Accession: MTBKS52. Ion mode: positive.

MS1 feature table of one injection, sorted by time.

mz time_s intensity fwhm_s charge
152.060 56 5.8e1 3 -
631.152 56 5.4e1 3 -
541.133 56 4.2e1 2 -
696.722 56 4.1e1 2 -
115.040 56 2.9e1 5 -
475.179 56 5.8e1 4 -
279.048 56 5.4e1 4 -
143.036 56 1.7e1 5 -
837.132 57 5.2e1 4 -
381.549 57 4.6e1 2 -
461.201 57 4.6e1 3 -
396.035 57 5.4e1 6 -
455.106 57 5.4e1 3 -
275.991 57 4.6e1 5 -
805.189 57 4.0e1 5 -
455.010 58 3.4e1 3 -
138.053 58 2.7e1 3 -
1154.019 58 1.6e1 3 -
241.154 59 3.2e1 2 -
113.965 59 1.1e1 2 -
501.033 59 3.6e1 4 -
222.946 59 2.1e1 3 -
585.102 60 2.3e1 4 -
230.994 60 1.9e1 3 -
623.058 60 5.7e1 5 -
723.208 60 2.0e1 6 -
113.024 60 1.5e1 7 -
602.077 60 1.1e1 4 -
256.131 60 1.0e1 5 -
776.102 61 1.5e1 5 -
174.893 61 2.4e1 3 -
138.060 61 2.1e1 4 -
773.947 61 1.3e1 4 -
433.020 62 2.0e1 9 -
385.082 62 2.0e1 5 -
495.016 63 3.9e1 5 -
127.044 63 3.3e1 3 -
438.019 63 1.2e1 3 -
775.129 63 1.0e1 6 -
230.991 64 2.3e1 4 -
219.027 65 1.6e1 3 -
141.962 67 2.6e1 5 -
334.976 67 1.2e1 4 -
157.016 67 3.0e1 9 -
265.010 68 2.6e1 3 -
113.964 68 1.8e1 7 -
368.005 68 1.8e1 4 -
189.041 68 1.5e1 3 -
138.060 68 1.3e1 4 -
322.974 69 3.2e1 5 -
369.010 69 1.2e1 4 -
102.057 70 1.5e1 7 -
305.144 70 1.1e1 4 -
143.032 70 1.1e1 4 -
177.952 70 1.0e1 4 -
393.998 71 2.5e1 2 -
495.029 71 1.3e1 5 -
383.084 72 3.7e1 8 -
396.031 72 3.2e1 6 -
143.037 72 1.4e1 3 -
141.960 73 3.0e1 4 -
127.039 73 1.9e1 6 -
145.050 73 1.3e1 4 -
363.002 74 3.8e1 7 -
276.001 74 2.9e1 6 -
205.947 74 1.1e1 5 -
113.963 76 2.4e1 3 -
150.070 77 2.5e1 4 -
138.057 77 1.1e1 4 -
158.966 78 2.8e1 10 -
257.562 78 1.8e1 2 -
460.204 79 3.8e1 2 -
101.025 79 1.7e1 6 -
111.033 79 9.1e0 4 -
130.091 79 4.8e1 4 -
119.093 79 2.0e1 2 -
356.158 80 3.4e1 4 -
112.051 80 2.6e1 3 -
263.017 80 5.3e1 5 -
148.065 81 3.4e1 5 -
157.017 82 3.1e1 7 -
263.957 82 3.0e1 8 -
409.007 82 1.4e1 4 -
588.064 82 1.2e1 7 -
114.970 82 1.1e1 5 -
393.982 83 5.1e1 6 -
273.941 83 1.1e1 6 -
145.960 83 1.1e1 2 -
450.967 83 1.1e1 4 -
141.960 84 4.2e1 11 -
102.059 84 1.1e1 10 -
426.003 84 1.0e1 3 -
130.968 85 2.1e1 15 -
454.983 85 1.7e1 4 -
408.000 85 1.6e1 7 -
104.054 85 3.1e1 5 -
143.961 85 1.8e1 6 -
128.951 86 2.5e1 15 -
147.076 86 1.3e1 6 -
335.952 87 2.9e1 5 -
124.047 87 1.2e1 12 -
462.985 87 2.2e1 3 -
349.087 88 1.1e1 5 -
403.974 88 1.1e1 4 -
127.040 88 9.8e0 10 -
461.981 89 5.3e1 4 -
222.064 89 5.5e1 3 -
123.007 89 3.6e1 4 -
443.966 89 3.0e1 4 -
147.081 89 1.4e1 3 -
187.026 90 3.1e1 3 -
441.994 90 2.3e1 3 -
187.108 90 2.2e1 6 -
442.980 91 5.1e1 4 -
147.026 91 4.0e1 4 -
682.905 91 3.5e1 4 -
175.028 91 3.3e1 7 -
433.968 91 1.6e1 3 -
182.084 91 1.6e1 6 -
589.072 91 1.5e1 4 -
410.019 91 1.4e1 4 -
215.019 91 5.9e1 4 -
391.985 91 4.5e1 6 -
175.025 91 3.1e1 5 -
189.126 91 3.0e1 4 -
248.029 91 2.7e1 5 -
415.095 91 2.0e1 2 -
130.050 92 5.3e1 5 -
263.956 92 4.6e1 4 -
201.959 92 3.9e1 6 -
287.970 92 2.5e1 7 -
289.982 92 1.7e1 5 -
263.010 92 1.5e1 4 -
335.947 92 4.1e1 4 -
391.008 92 1.9e1 4 -
175.112 93 1.7e1 5 -
116.074 93 1.2e1 4 -
188.098 93 2.1e1 6 -
307.083 93 1.1e1 4 -
245.947 93 1.0e1 9 -
143.959 94 2.1e1 6 -
113.033 95 1.5e1 5 -
256.126 96 3.6e1 4 -
381.075 96 2.4e1 5 -
275.991 96 1.5e1 6 -
114.977 96 1.1e1 5 -
130.054 97 5.0e1 4 -
130.969 98 3.0e1 7 -
115.965 98 1.2e1 4 -
170.086 98 1.4e1 9 -
643.178 98 1.0e1 4 -
111.010 99 1.0e1 6 -
158.962 99 5.6e1 4 -
228.971 99 4.5e1 4 -
128.955 99 3.3e1 3 -
113.966 99 2.9e1 11 -
145.927 99 9.8e0 5 -
117.935 102 1.3e1 6 -
330.046 102 1.7e1 4 -
381.084 103 1.5e1 7 -
124.047 106 2.5e1 6 -
135.947 106 1.4e1 6 -
104.110 106 1.2e1 4 -
538.133 109 3.2e1 6 -
121.065 109 2.7e1 5 -
337.092 109 2.2e1 4 -
385.081 109 5.6e1 4 -
114.971 109 1.6e1 6 -
516.103 109 1.4e1 3 -
106.051 109 1.2e1 4 -
257.563 109 9.1e0 3 -
219.135 110 1.1e1 3 -
297.096 111 1.0e1 4 -
166.060 113 5.7e1 5 -
205.118 113 2.0e1 3 -
277.024 113 1.3e1 4 -
666.068 113 4.0e1 3 -
471.035 113 2.4e1 3 -
205.035 113 2.2e1 5 -
119.051 114 5.0e1 5 -
261.975 114 2.2e1 5 -
245.055 114 1.7e1 5 -
290.131 114 1.6e1 4 -
142.051 114 2.4e1 2 -
347.054 114 2.4e1 5 -
319.986 114 2.0e1 4 -
381.085 114 1.7e1 4 -
275.999 114 1.0e1 3 -
189.958 115 5.7e1 6 -
260.163 115 3.9e1 4 -
279.098 115 2.4e1 3 -
111.021 115 1.4e1 3 -
143.120 115 1.3e1 5 -
233.152 115 3.4e1 4 -
170.049 116 6.1e1 3 -
189.127 116 2.6e1 2 -
169.013 116 4.4e1 6 -
143.962 118 1.2e1 6 -
449.228 118 1.2e1 5 -
247.131 119 3.8e1 4 -
